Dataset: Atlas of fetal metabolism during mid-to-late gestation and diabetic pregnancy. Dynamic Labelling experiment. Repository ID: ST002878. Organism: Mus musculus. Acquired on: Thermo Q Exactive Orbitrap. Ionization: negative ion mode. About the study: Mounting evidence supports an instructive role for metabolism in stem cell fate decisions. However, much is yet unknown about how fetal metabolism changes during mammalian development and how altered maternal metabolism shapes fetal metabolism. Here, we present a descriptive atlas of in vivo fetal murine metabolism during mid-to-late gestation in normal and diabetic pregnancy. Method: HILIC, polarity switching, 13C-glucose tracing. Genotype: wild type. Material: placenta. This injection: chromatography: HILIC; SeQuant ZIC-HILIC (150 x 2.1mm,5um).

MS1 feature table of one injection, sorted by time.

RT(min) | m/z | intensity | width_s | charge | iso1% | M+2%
23.01 | 196.9090 | 1.4e4 | 23 | - | - | -
23.01 | 321.8945 | 1.4e4 | 23 | - | - | -
23.01 | 176.9281 | 1.3e4 | 19 | - | - | -
23.01 | 183.1015 | 1.1e4 | 114 | - | - | -
23.01 | 134.8934 | 1.1e4 | 36 | - | - | -
23.01 | 585.9390 | 1.1e4 | 13 | - | - | -
23.06 | 291.1993 | 2.2e5 | 16 | - | - | -
23.06 | 305.2149 | 1.9e5 | 16 | - | - | -
23.06 | 170.1174 | 1.8e5 | 26 | 1 | 8 | -
23.06 | 220.1459 | 1.6e5 | 13 | - | - | -
23.06 | 226.1803 | 1.1e5 | 17 | - | - | -
23.06 | 297.1523 | 1.0e5 | 16 | - | - | -
23.06 | 208.9336 | 8.0e4 | 23 | - | - | -
23.06 | 148.0503 | 7.4e4 | 33 | - | - | -
23.06 | 319.2304 | 7.1e4 | 13 | - | - | -
23.06 | 136.0503 | 5.8e4 | 46 | - | - | -
23.06 | 241.2165 | 5.5e4 | 16 | - | - | -
23.06 | 276.1962 | 5.0e4 | 13 | - | - | -
23.06 | 292.8908 | 4.6e4 | 33 | - | - | -
23.06 | 163.0611 | 4.2e4 | 39 | - | - | -
23.06 | 118.0034 | 3.4e4 | 13 | - | - | -
23.06 | 286.9114 | 3.2e4 | 17 | - | - | -
23.06 | 210.9306 | 3.1e4 | 20 | - | - | -
23.06 | 175.0614 | 3.0e4 | 33 | - | - | -
23.06 | 380.8614 | 2.8e4 | 52 | - | - | -
23.06 | 194.0812 | 2.7e4 | 17 | - | - | -
23.06 | 133.9904 | 2.7e4 | 20 | - | - | -
23.06 | 275.0910 | 2.4e4 | 13 | - | - | -
23.06 | 420.8539 | 2.4e4 | 23 | - | - | -
23.06 | 164.0452 | 2.3e4 | 39 | - | - | -
23.06 | 166.0456 | 2.3e4 | 26 | - | - | -
23.06 | 90.0084 | 2.0e4 | 13 | - | - | -
23.06 | 146.0347 | 2.0e4 | 46 | - | - | -
23.06 | 310.9019 | 1.7e4 | 36 | - | - | -
23.06 | 398.8720 | 1.7e4 | 56 | - | - | -
23.06 | 135.0550 | 1.6e4 | 42 | - | - | -
23.06 | 116.0240 | 1.6e4 | 39 | - | - | -
23.06 | 518.8175 | 1.5e4 | 26 | - | - | -
23.06 | 191.0562 | 1.4e4 | 56 | - | - | -
23.06 | 111.0550 | 1.3e4 | 261 | - | - | -
23.06 | 171.0107 | 1.2e4 | 236 | - | - | -
23.12 | 109.0394 | 2.0e5 | 88 | - | - | -
23.12 | 272.8826 | 2.0e5 | 29 | - | - | -
23.12 | 132.0554 | 1.3e5 | 39 | - | - | -
23.12 | 107.0350 | 1.1e5 | 39 | - | - | -
23.12 | 235.1806 | 1.0e5 | 17 | - | - | -
23.12 | 331.2666 | 8.4e4 | 56 | 1 | 19 | -
23.12 | 133.0645 | 7.2e4 | 17 | - | - | -
23.12 | 91.0288 | 7.0e4 | 46 | - | - | -
23.12 | 120.0553 | 6.5e4 | 116 | - | - | -
23.12 | 134.0346 | 6.2e4 | 46 | - | - | -
23.12 | 105.0445 | 6.1e4 | 106 | - | - | -
23.12 | 130.0397 | 5.8e4 | 106 | - | - | -
23.12 | 145.0507 | 5.5e4 | 26 | - | - | -
23.12 | 121.0506 | 5.1e4 | 39 | - | - | -
23.12 | 273.8826 | 4.8e4 | 29 | - | - | -
23.12 | 118.0397 | 4.6e4 | 49 | - | - | -
23.12 | 131.0351 | 4.3e4 | 20 | - | - | -
23.12 | 107.0237 | 4.2e4 | 132 | - | - | -
23.12 | 150.0659 | 4.0e4 | 122 | - | - | -
23.12 | 110.0346 | 3.8e4 | 46 | - | - | -
23.12 | 133.0506 | 3.8e4 | 36 | - | - | -
23.12 | 92.0240 | 3.3e4 | 49 | - | - | -
23.12 | 237.8702 | 3.1e4 | 59 | - | - | -
23.12 | 107.0431 | 2.9e4 | 186 | - | - | -
23.12 | 140.9849 | 2.9e4 | 20 | - | - | -
23.12 | 124.0502 | 2.9e4 | 46 | - | - | -
23.12 | 162.0659 | 2.9e4 | 42 | - | - | -
23.12 | 189.0769 | 2.8e4 | 29 | - | - | -
23.12 | 147.0664 | 2.7e4 | 39 | - | - | -
23.12 | 234.8713 | 2.7e4 | 62 | - | - | -
23.12 | 149.0455 | 2.5e4 | 42 | - | - | -
23.12 | 133.0394 | 2.5e4 | 29 | - | - | -
23.12 | 81.0444 | 2.3e4 | 192 | - | - | -
23.12 | 186.0773 | 2.2e4 | 23 | - | - | -
23.12 | 82.0397 | 2.2e4 | 142 | - | - | -
23.12 | 160.0503 | 2.2e4 | 36 | - | - | -
23.12 | 496.8366 | 2.2e4 | 46 | - | - | -
23.12 | 144.0554 | 2.2e4 | 36 | - | - | -
23.12 | 239.8705 | 2.1e4 | 56 | - | - | -
23.12 | 177.0771 | 2.0e4 | 29 | - | - | -
23.12 | 242.8721 | 1.9e4 | 66 | - | - | -
23.12 | 318.8473 | 1.9e4 | 43 | - | - | -
23.12 | 94.9761 | 1.8e4 | 542 | - | - | -
23.12 | 202.0722 | 1.7e4 | 42 | - | - | -
23.12 | 359.8794 | 1.4e4 | 63 | - | - | -
23.12 | 134.0710 | 1.3e4 | 23 | - | - | -
23.12 | 436.8682 | 1.2e4 | 223 | - | - | -
23.12 | 556.8028 | 1.1e4 | 23 | - | - | -
23.12 | 93.0081 | 1.1e4 | 20 | - | - | -
23.12 | 141.0656 | 9.7e3 | 52 | - | - | -
23.17 | 484.8782 | 8.3e4 | 26 | 1 | 24 | 16
23.17 | 136.9416 | 7.8e4 | 43 | - | - | -
23.17 | 108.0205 | 5.2e4 | 49 | - | - | -
23.17 | 388.8909 | 4.7e4 | 30 | - | - | -
23.17 | 82.0285 | 3.5e4 | 78 | - | - | -
23.17 | 343.0624 | 3.5e4 | 49 | - | - | -
23.17 | 350.8597 | 3.1e4 | 26 | 3 | 77 | -
23.17 | 274.8800 | 2.2e4 | 33 | - | - | -
23.17 | 143.9143 | 1.9e4 | 33 | - | - | -
23.17 | 466.8677 | 1.8e4 | 23 | - | - | -
23.17 | 562.8550 | 1.8e4 | 23 | - | - | -
23.17 | 492.8645 | 1.7e4 | 29 | - | - | -
23.17 | 236.8696 | 1.6e4 | 56 | - | - | -
23.23 | 123.9007 | 9.3e4 | 33 | - | - | -
23.23 | 510.8745 | 4.8e4 | 39 | 1 | 26 | -
23.23 | 184.9368 | 4.0e4 | 159 | - | - | -
23.23 | 125.8989 | 3.5e4 | 33 | - | - | -
23.23 | 248.9725 | 3.4e4 | 16 | - | - | -
23.23 | 127.9468 | 3.1e4 | 43 | - | - | -
23.23 | 411.0886 | 2.9e4 | 46 | - | - | -
23.23 | 588.8519 | 2.3e4 | 36 | 1 | 43 | -
23.23 | 127.8959 | 1.7e4 | 30 | - | - | -
23.23 | 316.8464 | 1.4e4 | 39 | - | - | -
23.23 | 132.8665 | 1.2e4 | 23 | - | - | -
23.28 | 432.8975 | 2.8e4 | 43 | - | - | -
23.28 | 183.0803 | 1.9e4 | 13 | - | - | -
23.28 | 354.9204 | 1.5e4 | 56 | - | - | -
23.28 | 509.8780 | 1.3e4 | 23 | - | - | -
23.28 | 357.8831 | 1.3e4 | 159 | - | - | -
23.34 | 336.8976 | 1.6e5 | 106 | 1 | 23 | 14
23.34 | 396.8640 | 4.7e4 | 63 | 1 | 27 | -
23.34 | 186.9321 | 1.7e4 | 139 | - | - | -
23.34 | 155.0006 | 1.5e4 | 53 | - | - | -
23.34 | 140.0090 | 1.3e4 | 109 | - | - | -
23.39 | 114.9349 | 1.7e5 | 59 | - | - | -
23.39 | 116.9331 | 7.2e4 | 46 | - | - | -
23.39 | 186.5172 | 3.5e4 | 43 | - | - | -
23.39 | 398.0200 | 2.9e4 | 106 | - | - | -
23.39 | 111.9361 | 1.3e4 | 123 | - | - | -
23.39 | 107.9328 | 1.1e4 | 33 | - | - | -
23.39 | 160.8913 | 1.1e4 | 99 | - | - | -
23.39 | 110.9385 | 1.1e4 | 49 | - | - | -
23.44 | 137.9392 | 1.7e5 | 146 | - | - | -
23.44 | 396.0246 | 6.5e4 | 123 | - | - | -
23.44 | 131.0350 | 2.2e4 | 79 | - | - | -
23.44 | 141.0015 | 2.1e4 | 86 | - | - | -
23.44 | 187.5150 | 1.4e4 | 36 | - | - | -
23.44 | 395.8674 | 1.2e4 | 43 | - | - | -
23.44 | 174.9457 | 1.0e4 | 23 | - | - | -
23.50 | 335.9012 | 4.0e4 | 102 | - | - | -
23.50 | 139.9368 | 2.5e4 | 112 | - | - | -
23.50 | 326.1868 | 8.9e3 | 63 | - | - | -
23.55 | 292.0616 | 1.5e4 | 46 | - | - | -
23.55 | 518.8473 | 1.3e4 | 103 | - | - | -
23.55 | 159.8925 | 1.0e4 | 63 | - | - | -
23.55 | 196.0639 | 9.5e3 | 59 | - | - | -
23.55 | 200.9107 | 9.1e3 | 49 | - | - | -
23.61 | 156.8935 | 1.1e4 | 56 | - | - | -
23.61 | 285.2702 | 8.5e3 | 36 | - | - | -
23.66 | 173.1171 | 8.8e3 | 160 | - | - | -
23.72 | 162.8922 | 1.7e4 | 96 | - | - | -
23.72 | 152.0374 | 1.4e4 | 56 | - | - | -
23.72 | 464.9955 | 9.7e3 | 30 | - | - | -
23.72 | 362.8939 | 7.6e3 | 143 | - | - | -
23.77 | 166.0464 | 2.1e4 | 66 | - | - | -
23.77 | 387.0187 | 9.6e3 | 33 | - | - | -
23.77 | 300.9098 | 9.2e3 | 53 | - | - | -
23.77 | 411.9986 | 8.2e3 | 13 | - | - | -
23.83 | 440.8710 | 4.6e4 | 189 | - | - | -
23.83 | 124.0060 | 2.6e4 | 179 | - | - | -
23.83 | 125.8993 | 1.1e4 | 23 | - | - | -
23.83 | 155.0894 | 8.7e3 | 40 | - | - | -
23.88 | 403.0288 | 5.2e4 | 60 | 1 | 22 | 67
23.88 | 109.9407 | 3.2e4 | 146 | - | - | -
23.88 | 308.9720 | 3.1e4 | 63 | - | - | -
23.88 | 385.0183 | 1.2e4 | 63 | - | - | -
23.88 | 257.2389 | 1.0e4 | 206 | - | - | -
23.88 | 573.9812 | 9.6e3 | 173 | - | - | -
23.88 | 221.1173 | 8.5e3 | 17 | - | - | -
23.88 | 199.0059 | 7.0e3 | 23 | - | - | -
23.94 | 306.9717 | 4.3e4 | 56 | - | - | -
23.94 | 108.0203 | 2.9e4 | 13 | - | - | -
23.94 | 540.8296 | 1.4e4 | 203 | - | - | -
23.94 | 462.9954 | 1.3e4 | 56 | - | - | -
23.94 | 278.1871 | 1.1e4 | 193 | - | - | -
24.05 | 166.0462 | 2.1e4 | 56 | - | - | -
24.05 | 544.8444 | 9.4e3 | 109 | - | - | -
24.05 | 135.0663 | 8.4e3 | 60 | - | - | -
24.05 | 72.0077 | 7.9e3 | 37 | - | - | -
24.05 | 166.0168 | 7.6e3 | 33 | - | - | -
24.05 | 188.9383 | 7.5e3 | 26 | - | - | -
24.05 | 406.0326 | 7.5e3 | 23 | - | - | -
24.10 | 441.8704 | 1.5e4 | 166 | - | - | -
24.10 | 461.8565 | 8.7e3 | 93 | - | - | -
24.10 | 237.0760 | 6.6e3 | 16 | - | - | -
24.16 | 116.0240 | 9.4e3 | 43 | - | - | -
24.16 | 183.0659 | 9.4e3 | 43 | - | - | -
24.16 | 312.1714 | 9.2e3 | 56 | - | - | -
24.16 | 150.0296 | 8.5e3 | 73 | - | - | -
24.16 | 292.2027 | 8.4e3 | 90 | - | - | -
24.16 | 239.0917 | 7.9e3 | 43 | - | - | -
24.16 | 418.1860 | 7.8e3 | 36 | - | - | -
24.22 | 381.9039 | 1.4e4 | 169 | - | - | -
24.22 | 483.8813 | 1.2e4 | 163 | - | - | -
24.22 | 180.1017 | 9.1e3 | 30 | - | - | -
24.22 | 222.1571 | 7.7e3 | 26 | - | - | -
24.27 | 180.0324 | 5.9e4 | 143 | - | - | -
24.27 | 239.1287 | 9.0e3 | 43 | - | - | -
24.27 | 442.8675 | 8.6e3 | 30 | - | - | -
24.27 | 153.0543 | 8.0e3 | 93 | - | - | -
24.32 | 96.0554 | 9.0e3 | 90 | - | - | -
24.38 | 141.0656 | 9.1e3 | 67 | - | - | -
24.38 | 212.0924 | 8.7e3 | 66 | - | - | -
24.38 | 119.0601 | 7.4e3 | 53 | - | - | -
24.44 | 251.1645 | 8.0e3 | 44 | - | - | -
24.49 | 439.8746 | 2.3e4 | 186 | - | - | -
24.49 | 158.0810 | 6.6e3 | 23 | - | - | -
24.55 | 303.9271 | 1.0e4 | 180 | - | - | -
24.60 | 312.1714 | 8.5e3 | 83 | - | - | -
24.60 | 183.1378 | 8.1e3 | 47 | - | - | -
24.60 | 127.0135 | 7.2e3 | 37 | - | - | -
24.60 | 506.8599 | 7.1e3 | 53 | - | - | -
24.60 | 82.9596 | 6.9e3 | 17 | - | - | -
24.66 | 152.0374 | 7.3e3 | 27 | - | - | -
24.71 | 424.9115 | 1.0e4 | 100 | - | - | -
24.77 | 237.1077 | 7.1e3 | 17 | - | - | -
24.83 | 346.9340 | 1.2e4 | 140 | - | - | -
24.83 | 345.9377 | 8.4e3 | 83 | - | - | -
24.83 | 140.0339 | 7.8e3 | 57 | - | - | -
24.83 | 237.0760 | 7.4e3 | 44 | - | - | -
24.88 | 263.9464 | 9.1e3 | 73 | - | - | -
24.88 | 155.0895 | 8.4e3 | 130 | - | - | -
24.88 | 326.1869 | 7.9e3 | 67 | - | - | -
24.94 | 166.0462 | 2.1e4 | 77 | - | - | -
24.94 | 234.1571 | 8.6e3 | 70 | - | - | -
24.94 | 199.0058 | 8.3e3 | 63 | - | - | -
24.94 | 595.9631 | 7.8e3 | 34 | - | - | -
24.94 | 356.1706 | 7.6e3 | 34 | - | - | -
24.99 | 323.9132 | 8.5e3 | 110 | - | - | -
24.99 | 222.1570 | 8.3e3 | 40 | - | - | -
24.99 | 239.1287 | 7.1e3 | 17 | - | - | -
25.05 | 108.0204 | 3.0e4 | 66 | - | - | -
25.05 | 159.1013 | 8.3e3 | 67 | - | - | -
25.05 | 152.0452 | 7.9e3 | 107 | - | - | -
25.05 | 227.1280 | 6.9e3 | 27 | - | - | -
25.10 | 109.9326 | 8.3e3 | 103 | - | - | -
25.10 | 316.1392 | 6.9e3 | 20 | - | - | -
25.16 | 405.9041 | 8.8e3 | 103 | - | - | -
25.16 | 212.0923 | 8.6e3 | 133 | - | - | -
25.16 | 200.0927 | 7.3e3 | 40 | - | - | -
25.22 | 145.0857 | 8.2e3 | 123 | - | - | -
25.27 | 514.0142 | 1.0e4 | 176 | - | - | -
25.27 | 359.8793 | 9.0e3 | 63 | - | - | -
25.27 | 502.8457 | 8.3e3 | 70 | - | - | -
25.33 | 183.0658 | 1.1e4 | 136 | - | - | -
25.33 | 116.0240 | 9.2e3 | 60 | - | - | -
25.33 | 418.1860 | 8.7e3 | 120 | - | - | -
25.33 | 216.0878 | 8.5e3 | 30 | - | - | -
25.33 | 100.9245 | 7.4e3 | 34 | - | - | -
25.38 | 180.1017 | 9.6e3 | 33 | - | - | -
25.38 | 135.0663 | 9.6e3 | 33 | - | - | -
25.38 | 311.1129 | 7.1e3 | 47 | - | - | -
25.44 | 382.2057 | 8.8e3 | 180 | - | - | -
25.44 | 103.0023 | 6.7e3 | 13 | - | - | -
25.49 | 222.9321 | 8.1e3 | 70 | - | - | -
25.49 | 267.1430 | 6.1e3 | 23 | - | - | -
25.55 | 135.0801 | 7.5e3 | 47 | - | - | -
25.66 | 114.9348 | 5.0e4 | 17 | - | - | -
25.66 | 96.0553 | 9.6e3 | 23 | - | - | -
25.72 | 393.0314 | 7.6e3 | 57 | - | - | -
25.72 | 188.0918 | 7.1e3 | 30 | - | - | -
25.77 | 239.0918 | 9.4e3 | 133 | - | - | -
25.77 | 237.1078 | 7.1e3 | 27 | - | - | -
25.77 | 211.0966 | 6.8e3 | 70 | - | - | -
25.83 | 167.0700 | 8.0e3 | 173 | - | - | -
25.83 | 127.0135 | 7.9e3 | 43 | - | - | -
25.83 | 137.0594 | 7.7e3 | 117 | - | - | -
25.94 | 273.0757 | 8.1e3 | 63 | - | - | -
25.94 | 168.0652 | 7.3e3 | 50 | - | - | -
26.05 | 167.0526 | 2.3e4 | 275 | - | - | -
26.16 | 311.1129 | 6.8e3 | 30 | - | - | -
26.16 | 199.0060 | 6.1e3 | 20 | - | - | -
26.21 | 141.0656 | 8.3e3 | 153 | - | - | -
26.21 | 109.9326 | 6.9e3 | 53 | - | - | -
26.27 | 166.0646 | 6.5e3 | 80 | - | - | -
26.33 | 356.1706 | 6.7e3 | 23 | - | - | -
26.33 | 100.9246 | 6.3e3 | 33 | - | - | -
26.44 | 193.0858 | 6.8e3 | 43 | - | - | -
26.49 | 248.9725 | 7.7e3 | 46 | - | - | -
26.49 | 105.0544 | 7.0e3 | 33 | - | - | -
26.55 | 172.1046 | 6.6e3 | 70 | - | - | -
26.66 | 180.1017 | 8.7e3 | 93 | - | - | -
26.72 | 562.8117 | 7.0e3 | 23 | - | - | -
26.72 | 254.0752 | 6.4e3 | 37 | - | - | -
26.72 | 82.9596 | 5.8e3 | 23 | - | - | -
26.77 | 309.1712 | 6.9e3 | 86 | - | - | -
26.82 | 125.8989 | 1.1e4 | 130 | - | - | -
26.82 | 359.8791 | 7.8e3 | 36 | - | - | -
26.88 | 168.0653 | 8.1e3 | 60 | - | - | -
26.88 | 282.0977 | 6.8e3 | 33 | - | - | -
26.94 | 239.1287 | 7.5e3 | 76 | - | - | -
26.94 | 130.0941 | 7.3e3 | 20 | - | - | -
26.99 | 393.0313 | 7.0e3 | 57 | - | - | -
27.04 | 139.9742 | 7.8e3 | 70 | - | - | -
27.04 | 573.9809 | 7.8e3 | 37 | - | - | -
27.10 | 263.9465 | 8.9e3 | 133 | - | - | -
27.10 | 191.0186 | 8.0e3 | 60 | - | - | -
27.21 | 254.9060 | 8.2e3 | 130 | - | - | -
27.21 | 111.0551 | 7.9e3 | 37 | - | - | -
27.27 | 107.9328 | 6.9e3 | 13 | - | - | -
27.43 | 145.0857 | 7.6e3 | 20 | - | - | -
27.49 | 199.0059 | 6.1e3 | 27 | - | - | -
27.55 | 167.0525 | 2.1e4 | 23 | - | - | -
27.55 | 140.0090 | 6.6e3 | 33 | - | - | -
27.55 | 105.0544 | 6.1e3 | 30 | - | - | -
27.60 | 257.2387 | 7.0e3 | 43 | - | - | -
27.60 | 502.8455 | 6.7e3 | 73 | - | - | -
